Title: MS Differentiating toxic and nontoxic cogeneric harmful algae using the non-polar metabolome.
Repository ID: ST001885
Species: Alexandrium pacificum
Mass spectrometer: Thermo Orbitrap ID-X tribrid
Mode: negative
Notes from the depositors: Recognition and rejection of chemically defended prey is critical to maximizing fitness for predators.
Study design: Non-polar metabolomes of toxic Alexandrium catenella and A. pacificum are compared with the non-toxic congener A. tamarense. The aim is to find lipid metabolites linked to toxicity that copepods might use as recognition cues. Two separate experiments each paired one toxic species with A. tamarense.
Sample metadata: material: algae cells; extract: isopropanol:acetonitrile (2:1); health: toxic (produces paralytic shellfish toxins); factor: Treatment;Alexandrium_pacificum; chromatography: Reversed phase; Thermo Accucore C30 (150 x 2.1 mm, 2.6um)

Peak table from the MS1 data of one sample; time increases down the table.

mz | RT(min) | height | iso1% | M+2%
555.499 | 2.72 | 2.6e5 | - | -
671.453 | 2.72 | 2.5e5 | - | -
769.466 | 2.72 | 2.5e5 | - | -
576.430 | 2.72 | 2.4e5 | - | -
677.500 | 2.72 | 2.4e5 | - | -
680.475 | 2.72 | 2.3e5 | - | -
672.488 | 2.72 | 2.2e5 | - | -
647.525 | 2.72 | 2.1e5 | - | -
669.458 | 2.72 | 2.0e5 | - | -
652.479 | 2.72 | 1.9e5 | - | -
867.559 | 2.72 | 1.9e5 | - | -
819.599 | 2.72 | 1.8e5 | - | -
774.574 | 2.72 | 1.8e5 | - | -
509.386 | 2.72 | 1.7e5 | - | -
663.448 | 2.72 | 1.6e5 | - | -
1022.658 | 2.73 | 7.6e5 | 66 | -
670.472 | 2.73 | 7.2e5 | 38 | -
623.392 | 2.73 | 6.9e5 | - | -
853.478 | 2.73 | 5.1e5 | - | -
774.516 | 2.73 | 4.3e5 | - | -
737.594 | 2.73 | 3.9e5 | - | -
735.578 | 2.73 | 3.6e5 | - | -
681.567 | 2.73 | 3.3e5 | - | -
913.601 | 2.73 | 3.1e5 | - | -
887.541 | 2.73 | 2.6e5 | - | -
687.505 | 2.73 | 2.5e5 | - | -
1165.617 | 2.73 | 2.1e5 | - | -
695.453 | 2.73 | 2.0e5 | - | -
733.490 | 2.73 | 2.0e5 | - | -
775.456 | 2.73 | 1.8e5 | - | -
795.636 | 2.73 | 1.7e5 | - | -
849.610 | 2.73 | 1.5e5 | - | -
651.520 | 2.74 | 9.6e5 | - | -
855.595 | 2.74 | 9.1e5 | 46 | -
637.468 | 2.74 | 9.0e5 | 41 | -
492.370 | 2.74 | 8.7e5 | - | -
837.548 | 2.74 | 7.5e5 | 53 | -
497.458 | 2.74 | 7.3e5 | 31 | -
369.337 | 2.74 | 7.2e5 | - | -
483.406 | 2.74 | 6.6e5 | - | -
681.531 | 2.74 | 6.5e5 | - | -
566.487 | 2.74 | 5.9e5 | - | -
658.482 | 2.74 | 5.6e5 | - | -
509.459 | 2.74 | 5.5e5 | - | -
639.520 | 2.74 | 5.4e5 | - | -
809.449 | 2.74 | 5.0e5 | 51 | -
341.269 | 2.74 | 4.6e5 | - | -
636.529 | 2.74 | 4.0e5 | - | -
582.482 | 2.74 | 3.9e5 | - | -
691.552 | 2.74 | 3.2e5 | - | -
650.544 | 2.74 | 3.2e5 | - | -
511.474 | 2.74 | 2.9e5 | - | -
807.636 | 2.74 | 2.6e5 | - | -
763.609 | 2.74 | 2.5e5 | 64 | -
781.620 | 2.74 | 2.4e5 | - | -
635.416 | 2.74 | 2.3e5 | - | -
665.463 | 2.74 | 2.3e5 | - | -
622.505 | 2.74 | 2.2e5 | - | -
707.510 | 2.74 | 2.1e5 | - | -
733.599 | 2.74 | 2.0e5 | - | -
747.578 | 2.74 | 1.9e5 | - | -
791.604 | 2.74 | 1.9e5 | - | -
441.359 | 2.74 | 1.7e5 | - | -
905.531 | 2.74 | 1.6e5 | - | -
838.650 | 2.74 | 1.4e5 | - | -
738.457 | 2.74 | 9.4e5 | 46 | 36
623.525 | 2.74 | 9.0e5 | 41 | -
621.510 | 2.74 | 6.1e5 | - | -
608.497 | 2.74 | 4.5e5 | - | -
705.567 | 2.74 | 3.9e5 | - | -
395.353 | 2.74 | 3.4e5 | - | -
699.423 | 2.74 | 3.3e5 | 46 | -
633.510 | 2.74 | 3.3e5 | - | -
757.466 | 2.74 | 3.3e5 | - | -
785.452 | 2.74 | 3.1e5 | - | -
685.490 | 2.74 | 2.8e5 | - | -
917.552 | 2.74 | 2.8e5 | - | -
663.484 | 2.74 | 2.7e5 | - | -
989.549 | 2.74 | 2.5e5 | 81 | -
383.316 | 2.74 | 2.4e5 | - | -
675.424 | 2.74 | 2.3e5 | - | -
1023.224 | 2.74 | 2.1e5 | - | -
519.443 | 2.74 | 1.9e5 | - | -
731.474 | 2.74 | 1.8e5 | - | -
522.426 | 2.74 | 1.7e5 | - | -
605.515 | 2.74 | 1.7e5 | - | -
759.482 | 2.74 | 1.7e5 | - | -
495.434 | 2.74 | 1.6e5 | - | -
873.504 | 2.75 | 9.5e5 | 54 | -
507.222 | 2.75 | 7.7e5 | 34 | -
787.464 | 2.75 | 7.0e5 | 50 | -
1131.754 | 2.75 | 4.0e5 | - | -
701.440 | 2.75 | 2.7e5 | - | -
684.488 | 2.75 | 1.9e5 | - | -
555.426 | 2.75 | 1.8e5 | - | -
682.490 | 2.75 | 1.8e5 | - | -
1744.012 | 2.76 | 3.5e5 | 138 | -
623.562 | 2.76 | 2.8e5 | - | -
849.646 | 2.76 | 1.4e5 | - | -
828.454 | 2.77 | 1.0e6 | 50 | -
